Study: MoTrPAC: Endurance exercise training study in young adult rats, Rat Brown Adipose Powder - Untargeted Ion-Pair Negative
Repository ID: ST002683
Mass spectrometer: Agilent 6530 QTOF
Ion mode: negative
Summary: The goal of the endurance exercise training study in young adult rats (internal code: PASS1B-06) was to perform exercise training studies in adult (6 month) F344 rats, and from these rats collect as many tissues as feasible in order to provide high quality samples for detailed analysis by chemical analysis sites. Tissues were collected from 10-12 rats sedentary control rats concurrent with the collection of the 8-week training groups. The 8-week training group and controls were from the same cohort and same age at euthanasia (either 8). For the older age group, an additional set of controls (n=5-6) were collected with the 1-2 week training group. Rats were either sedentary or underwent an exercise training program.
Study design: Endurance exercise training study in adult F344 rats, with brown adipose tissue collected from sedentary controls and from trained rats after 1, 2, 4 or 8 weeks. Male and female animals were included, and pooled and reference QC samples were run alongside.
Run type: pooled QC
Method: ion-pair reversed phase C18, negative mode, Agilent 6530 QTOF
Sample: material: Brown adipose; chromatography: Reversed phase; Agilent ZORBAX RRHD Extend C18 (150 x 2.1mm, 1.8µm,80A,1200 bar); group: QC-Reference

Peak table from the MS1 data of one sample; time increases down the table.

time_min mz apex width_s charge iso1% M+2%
0.13 1062.018 6.6e3 3 - - -
0.13 1155.976 6.4e3 3 - - -
0.15 1037.932 6.9e3 4 - - -
0.20 435.955 1.7e3 11 - - -
0.21 362.292 2.3e3 8 - - -
0.23 572.938 2.2e3 28 - - -
0.25 632.888 1.9e3 4 - - -
0.25 716.919 1.9e3 12 - - -
0.25 612.915 1.8e3 10 - - -
0.31 119.036 3.3e3 7 - - -
0.31 368.924 3.0e3 6 - - -
0.31 316.153 2.3e3 5 - - -
0.31 354.946 1.9e3 12 - - -
0.38 634.886 1.9e3 13 - - -
0.38 520.967 1.8e3 10 - - -
0.40 396.980 2.3e3 22 - - -
0.40 632.951 2.0e3 13 - - -
0.40 456.933 2.0e3 10 - - -
0.40 634.918 1.8e3 9 - - -
0.41 412.934 2.8e3 49 - - -
0.41 658.940 2.0e3 15 - - -
0.41 700.931 1.8e3 21 - - -
0.45 492.949 2.8e3 14 - - -
0.45 610.902 1.9e3 9 - - -
0.45 458.974 1.9e3 11 - - -
0.46 680.955 1.9e3 10 - - -
0.51 536.914 2.0e3 14 - - -
0.53 560.955 1.8e3 26 - - -
0.55 618.927 1.7e3 9 - - -
0.56 558.956 2.8e3 11 - - -
0.56 557.973 1.7e3 34 - - -
0.58 698.939 2.4e3 23 - - -
0.58 442.971 2.0e3 40 - - -
0.58 734.905 1.7e3 15 - - -
0.60 300.010 2.0e3 23 - - -
0.60 550.953 1.8e3 26 - - -
0.61 616.932 3.2e3 25 - - -
0.61 594.934 2.2e3 36 - - -
0.63 396.975 2.0e3 12 - - -
0.65 618.920 2.3e3 34 - - -
0.65 652.910 2.0e3 11 - - -
0.68 616.925 2.9e3 7 - - -
0.68 237.972 1.7e3 17 - - -
0.71 452.918 2.7e3 20 - - -
0.71 638.960 2.5e3 6 - - -
0.71 658.933 2.3e3 26 - - -
0.73 562.985 2.6e3 20 - - -
0.73 634.923 1.8e3 7 - - -
0.75 700.921 1.8e3 27 - - -
0.78 382.984 2.4e3 47 - - -
0.78 402.969 1.9e3 27 - - -
0.80 656.947 2.2e3 30 - - -
0.80 640.955 2.0e3 30 - - -
0.80 517.955 1.8e3 16 - - -
0.81 458.969 2.0e3 15 - - -
0.83 1037.931 3.4e3 32 1 32 -
0.83 576.936 2.9e3 17 - - -
0.86 540.972 3.1e3 33 - - -
0.86 100.934 2.2e3 14 - - -
0.88 130.945 2.3e3 21 - - -
0.91 438.961 1.9e3 9 - - -
0.91 698.940 1.8e3 7 - - -
0.95 476.966 3.2e3 6 - - -
0.96 600.954 2.7e3 43 - - -
0.96 216.854 2.6e3 10 - - -
1.01 449.023 7.5e3 6 - - -
1.01 890.976 6.8e3 5 - - -
1.01 874.998 6.3e3 5 - - -
1.01 1012.956 6.1e3 6 - - -
1.01 660.952 3.3e3 4 - - -
1.03 1118.998 7.8e3 5 - - -
1.03 930.959 5.6e3 9 - - -
1.03 986.958 5.5e3 6 - - -
1.03 988.958 5.4e3 12 - - -
1.03 478.974 5.3e3 10 - - -
1.03 1150.964 5.2e3 5 - - -
1.03 1117.972 5.2e3 4 - - -
1.03 1068.962 5.0e3 6 - - -
1.03 904.953 4.8e3 9 - - -
1.03 1095.967 4.7e3 4 - - -
1.03 906.956 3.6e3 6 - - -
1.03 542.955 3.5e3 6 - - -
1.03 513.024 3.0e3 5 - - -
1.03 658.948 2.9e3 14 - - -
1.03 946.933 2.8e3 7 - - -
1.04 651.998 7.0e3 9 - - -
1.04 487.996 3.3e3 10 - - -
1.06 740.950 4.4e3 7 - - -
1.06 822.951 4.3e3 10 - - -
1.06 1063.079 3.0e3 6 - - -
1.06 1051.511 2.6e3 4 - - -
1.06 920.930 2.3e3 6 - - -
1.08 336.964 7.7e3 7 - - -
1.08 993.476 6.6e3 7 - - -
1.08 1034.477 6.4e3 7 1 57 -
1.08 817.078 5.6e3 7 - - -
1.08 1175.956 5.5e3 5 - - -
1.08 985.488 4.8e3 7 2 138 -
1.08 902.985 4.7e3 7 - - -
1.08 571.074 4.6e3 6 - - -
1.08 801.105 3.8e3 6 - - -
1.08 944.486 3.4e3 7 2 155 -
1.08 981.077 3.4e3 6 - - -
1.08 997.051 3.2e3 7 - - -
1.09 156.988 7.8e3 8 - - -
1.09 1157.477 7.8e3 7 - - -
1.09 1198.477 7.3e3 8 - - -
1.09 1026.488 7.1e3 7 1 46 -
1.09 1093.954 6.9e3 10 - - -
1.09 815.997 6.6e3 10 - - -
1.09 653.075 6.3e3 6 - - -
1.09 1173.453 5.8e3 6 - - -
1.09 936.000 5.8e3 7 - - -
1.09 1139.938 5.6e3 6 - - -
1.09 1001.463 4.9e3 6 - - -
1.09 899.078 4.8e3 7 - - -
1.09 1050.452 4.7e3 6 - - -
1.09 751.050 4.4e3 7 - - -
1.09 227.096 4.1e3 7 - - -
1.09 766.949 3.9e3 4 - - -
1.09 915.050 3.8e3 7 - - -
1.09 555.102 3.5e3 7 - - -
1.09 489.074 3.2e3 6 - - -
1.09 1092.508 3.0e3 5 - - -
1.09 669.050 3.0e3 6 - - -
1.09 931.027 2.8e3 5 - - -
1.11 1098.947 5.7e3 8 - - -
1.13 766.032 5.8e3 4 - - -
1.13 1027.998 3.6e3 6 - - -
1.14 865.017 6.2e3 4 - - -
1.14 1183.999 6.0e3 8 - - -
1.14 1191.487 4.4e3 8 - - -
1.16 709.014 7.9e3 5 - - -
1.16 968.952 7.8e3 5 - - -
1.16 783.016 7.8e3 4 - - -
1.16 888.989 7.3e3 4 - - -
1.16 724.989 6.9e3 5 - - -
1.16 806.989 6.5e3 5 - - -
1.16 1136.977 6.2e3 6 - - -
1.16 1035.979 5.3e3 7 - - -
1.16 291.006 5.0e3 4 - - -
1.16 981.000 4.8e3 9 - - -
1.16 1094.973 4.7e3 4 - - -
1.16 800.017 4.5e3 6 - - -
1.16 169.047 4.3e3 5 - - -
1.16 1062.978 4.3e3 8 - - -
1.16 1176.973 4.3e3 5 - - -
1.16 996.990 4.1e3 4 - - -
1.16 520.027 3.6e3 5 - - -
1.16 740.961 3.1e3 5 - - -
1.18 478.985 7.8e3 5 - - -
1.18 726.986 6.4e3 4 - - -
1.23 388.150 7.0e3 3 - - -
1.23 268.104 4.6e3 7 - - -
1.23 284.099 4.4e3 5 - - -
1.23 313.113 2.8e3 3 - - -
1.24 345.144 7.5e3 4 - - -
1.24 410.127 7.1e3 3 - - -
1.24 471.151 6.4e3 4 - - -
1.24 573.219 5.9e3 4 - - -
1.24 150.079 5.8e3 7 - - -
1.24 326.128 2.5e3 7 - - -
1.24 481.036 2.1e3 4 - - -
1.26 846.194 6.0e3 4 - - -
1.26 653.121 5.9e3 4 1 29 -
1.26 721.179 5.6e3 4 - - -
1.26 778.134 4.5e3 4 - - -
1.26 1015.254 4.4e3 3 - - -
1.26 127.052 4.2e3 7 - - -
1.26 365.115 4.0e3 6 - - -
1.26 1140.268 3.9e3 4 - - -
1.26 339.063 3.9e3 5 - - -
1.26 903.149 3.6e3 5 - - -
1.26 890.239 3.5e3 3 - - -
1.26 1028.168 2.7e3 3 - - -
1.26 1153.175 2.1e3 4 - - -
1.26 1035.230 2.0e3 4 - - -
1.26 794.103 1.8e3 4 - - -
1.26 640.211 1.8e3 4 - - -
1.28 589.092 7.7e3 5 - - -
1.28 839.122 6.4e3 4 - - -
1.28 616.129 5.9e3 4 - - -
1.28 741.144 5.2e3 4 - - -
1.28 521.033 5.1e3 6 - - -
1.28 108.013 4.6e3 7 - - -
1.28 771.061 3.4e3 5 - - -
1.28 873.230 3.2e3 4 - - -
1.28 646.046 3.1e3 4 - - -
1.28 1123.259 2.9e3 4 - - -
1.28 375.154 2.8e3 6 - - -
1.28 896.077 2.7e3 4 - - -
1.28 998.242 2.7e3 5 1 57 -
1.28 537.002 2.4e3 5 - - -
1.28 63.963 2.1e3 7 - - -
1.28 411.984 2.0e3 4 - - -
1.29 304.071 7.0e3 7 - - -
1.29 1012.238 5.6e3 4 - - -
1.29 364.094 4.3e3 5 - - -
1.29 288.076 3.0e3 5 - - -
1.29 1019.310 2.8e3 3 - - -
1.29 432.130 2.5e3 6 - - -
1.29 307.115 2.2e3 5 - - -
1.29 396.018 1.8e3 5 - - -
1.31 466.125 7.9e3 8 1 19 10
1.31 174.089 7.0e3 6 - - -
1.31 298.115 6.6e3 6 - - -
1.31 886.204 5.4e3 4 - - -
1.31 286.061 4.1e3 5 - - -
1.31 380.092 3.9e3 4 - - -
1.31 161.046 3.0e3 13 - - -
1.31 113.025 2.9e3 7 - - -
1.31 101.025 2.9e3 11 - - -
1.31 131.082 2.5e3 7 - - -
1.31 119.036 2.3e3 16 - - -
1.33 452.139 5.7e3 4 - - -
1.33 628.177 4.4e3 4 - - -
1.33 397.117 2.9e3 5 - - -
1.33 1045.009 1.7e3 6 - - -
1.34 294.121 5.4e3 5 - - -
1.34 157.038 5.1e3 6 - - -
1.34 277.060 3.2e3 6 - - -
1.34 634.232 3.0e3 4 - - -
1.34 327.128 2.6e3 6 - - -
1.34 790.232 2.3e3 4 1 44 -
1.36 665.217 5.2e3 5 1 39 -
1.36 283.114 3.0e3 4 - - -
1.36 503.162 2.2e3 6 - - -
1.36 71.015 2.2e3 13 - - -
1.38 401.130 3.7e3 7 - - -
1.39 280.142 5.4e3 4 - - -
1.39 353.158 2.9e3 4 - - -
1.39 458.188 2.1e3 5 - - -
1.39 222.100 1.9e3 4 - - -
1.39 103.041 1.9e3 9 - - -
1.41 647.164 4.7e3 4 - - -
1.41 506.144 4.5e3 4 - - -
1.41 281.032 4.3e3 4 - - -
1.41 214.182 4.2e3 9 - - -
1.41 689.211 3.4e3 5 - - -
1.41 425.146 3.0e3 5 - - -
1.41 304.155 2.8e3 6 - - -
1.41 788.180 2.5e3 4 - - -
1.41 307.075 2.2e3 7 - - -
1.41 830.224 2.2e3 4 - - -
1.41 588.146 2.0e3 13 - - -
1.41 608.210 2.0e3 6 - - -
1.43 464.098 6.5e3 4 - - -
1.43 359.158 5.3e3 6 - - -
1.43 260.150 4.9e3 6 - - -
1.43 669.145 4.3e3 4 - - -
1.43 320.077 3.9e3 9 - - -
1.43 627.099 3.6e3 4 - - -
1.43 314.027 3.6e3 6 - - -
1.43 143.000 3.6e3 7 - - -
1.43 412.118 3.4e3 6 - - -
1.43 112.988 3.1e3 11 - - -
1.43 649.078 3.0e3 16 - - -
1.43 129.020 3.0e3 5 - - -
1.43 99.010 2.9e3 11 - - -
1.43 810.162 2.9e3 4 - - -
1.43 486.079 2.8e3 17 - - -
1.43 111.010 2.4e3 8 - - -
1.43 284.091 2.4e3 8 - - -
1.43 768.115 2.0e3 7 - - -
1.43 313.011 1.9e3 12 - - -
1.43 852.207 1.8e3 9 - - -
1.43 408.150 1.7e3 4 - - -
1.44 331.120 5.7e3 8 1 21 -
1.44 61.990 5.6e3 10 - - -
1.44 292.034 5.0e3 12 - - -
1.44 349.093 4.6e3 6 - - -
1.44 418.137 4.3e3 8 - - -
1.44 355.060 4.2e3 5 - - -
1.44 336.136 3.3e3 7 - - -
1.44 406.150 3.1e3 6 - - -
1.44 431.095 3.0e3 9 - - -
1.44 337.136 2.6e3 9 - - -
1.44 388.178 2.4e3 5 - - -
1.44 442.074 2.3e3 10 - - -
1.44 470.181 2.3e3 6 - - -
1.44 354.108 2.2e3 6 - - -
1.44 419.138 2.1e3 8 - - -
1.44 294.031 2.1e3 11 - - -
1.44 433.094 2.0e3 7 - - -
1.44 452.072 1.9e3 6 - - -
1.44 395.015 1.9e3 13 - - -
1.44 611.147 1.9e3 12 - - -
1.44 436.108 1.9e3 7 - - -
1.44 500.141 1.9e3 9 - - -
1.44 423.153 1.8e3 5 - - -
1.46 361.079 4.1e3 7 - - -
1.46 226.084 4.0e3 6 - - -
1.46 343.163 3.8e3 4 - - -
1.46 413.123 3.6e3 10 - - -
1.46 301.153 3.5e3 7 - - -
1.46 232.013 3.3e3 10 - - -
1.46 377.042 3.2e3 11 - - -
1.46 203.093 3.0e3 9 - - -
1.46 513.098 2.4e3 9 - - -
1.46 437.064 2.3e3 12 - - -
1.46 494.122 2.2e3 8 - - -
1.46 436.058 2.1e3 6 - - -
1.46 289.075 1.7e3 4 - - -
1.48 356.065 6.3e3 10 1 21 -
1.48 495.125 3.4e3 7 - - -
1.48 458.039 3.0e3 9 - - -
1.48 456.041 3.0e3 12 - - -
1.48 516.104 2.4e3 8 - - -
1.49 374.037 4.1e3 12 - - -
1.49 438.068 3.7e3 12 - - -
1.49 201.050 3.0e3 8 - - -
1.49 383.059 2.1e3 10 - - -
1.49 450.023 2.1e3 9 - - -
1.51 362.082 2.7e3 11 - - -
1.51 459.045 2.6e3 12 - - -
1.51 477.021 2.2e3 15 - - -
1.51 538.044 1.9e3 9 - - -
1.51 376.033 1.9e3 13 - - -
1.54 532.030 1.8e3 7 - - -
1.58 405.081 2.5e3 10 - - -
1.58 810.165 1.8e3 7 - - -
1.61 281.031 4.2e3 9 - - -
1.61 605.117 3.1e3 7 - - -
1.61 982.993 2.5e3 31 - - -
1.61 339.951 2.4e3 10 - - -
1.61 422.050 2.0e3 18 - - -
1.61 542.001 1.9e3 5 - - -
1.61 461.003 1.8e3 12 - - -
1.61 460.000 1.8e3 8 - - -
1.61 790.098 1.8e3 7 - - -
1.61 643.065 1.8e3 15 - - -
1.63 400.980 5.5e3 37 - - -
1.63 255.953 4.4e3 7 - - -
1.63 298.001 4.0e3 12 - - -
1.63 477.973 2.6e3 39 - - -
1.63 385.018 2.6e3 8 - - -
1.63 395.971 2.1e3 15 - - -
1.63 601.015 2.1e3 7 - - -
1.63 239.938 1.9e3 10 - - -
1.63 413.942 1.8e3 15 - - -
1.64 222.015 6.3e3 20 - - -
1.64 444.032 4.4e3 7 - - -
1.64 466.014 4.4e3 8 - - -
1.64 378.999 3.7e3 8 1 36 -
1.64 383.097 3.0e3 6 - - -
1.64 385.015 2.9e3 11 - - -
1.64 304.016 2.4e3 17 - - -
1.64 237.981 1.8e3 17 - - -
1.66 337.956 4.0e3 12 1 34 -
1.66 495.945 2.5e3 15 - - -
1.66 481.986 2.0e3 9 - - -
1.66 607.033 1.9e3 8 - - -
1.68 419.959 3.3e3 10 - - -
1.68 422.963 2.9e3 10 - - -
1.68 501.961 2.4e3 36 - - -
1.68 577.947 2.3e3 33 - - -
1.69 401.986 6.1e3 12 - - -
1.71 326.002 4.0e3 18 - - -
1.71 368.925 1.9e3 8 - - -
1.73 243.062 3.9e3 11 - - -
1.73 481.989 3.5e3 25 - - -
1.73 195.998 2.3e3 6 - - -
1.74 483.989 3.8e3 20 - - -
1.74 193.023 2.3e3 9 - - -
1.74 393.050 2.2e3 10 - - -
1.74 282.052 2.2e3 5 - - -
1.74 245.035 1.8e3 32 - - -
1.76 434.950 3.3e3 8 - - -
1.76 410.939 2.5e3 24 - - -
1.76 566.996 2.3e3 8 - - -
1.76 655.021 2.0e3 10 - - -
1.76 665.972 1.8e3 9 - - -
1.78 311.047 3.5e3 9 - - -
1.78 408.005 3.5e3 15 - - -
1.78 490.008 3.2e3 11 - - -
1.78 565.993 3.1e3 21 - - -
1.78 286.105 2.9e3 14 - - -
1.78 491.016 2.5e3 9 - - -
1.78 632.956 2.2e3 11 - - -
1.78 368.153 2.0e3 37 - - -
1.78 471.039 1.9e3 10 - - -
1.78 296.903 1.8e3 8 - - -
1.78 601.956 1.7e3 23 - - -
1.79 319.077 7.7e3 6 - - -
1.79 406.009 6.7e3 9 - - -
1.79 477.065 6.0e3 7 - - -
1.79 559.069 3.8e3 8 - - -
1.79 645.999 3.5e3 8 - - -
1.79 476.058 3.3e3 9 - - -
1.79 263.985 3.1e3 10 - - -
1.79 495.038 3.0e3 5 - - -
1.79 206.010 2.9e3 20 - - -
1.79 577.040 2.9e3 7 - - -
1.79 572.013 2.5e3 9 - - -
1.79 409.015 2.4e3 7 - - -
1.79 483.082 2.2e3 8 - - -
1.79 663.982 2.2e3 7 - - -
1.79 430.024 2.2e3 9 - - -
1.79 573.017 1.8e3 8 - - -
1.79 295.041 1.8e3 5 - - -
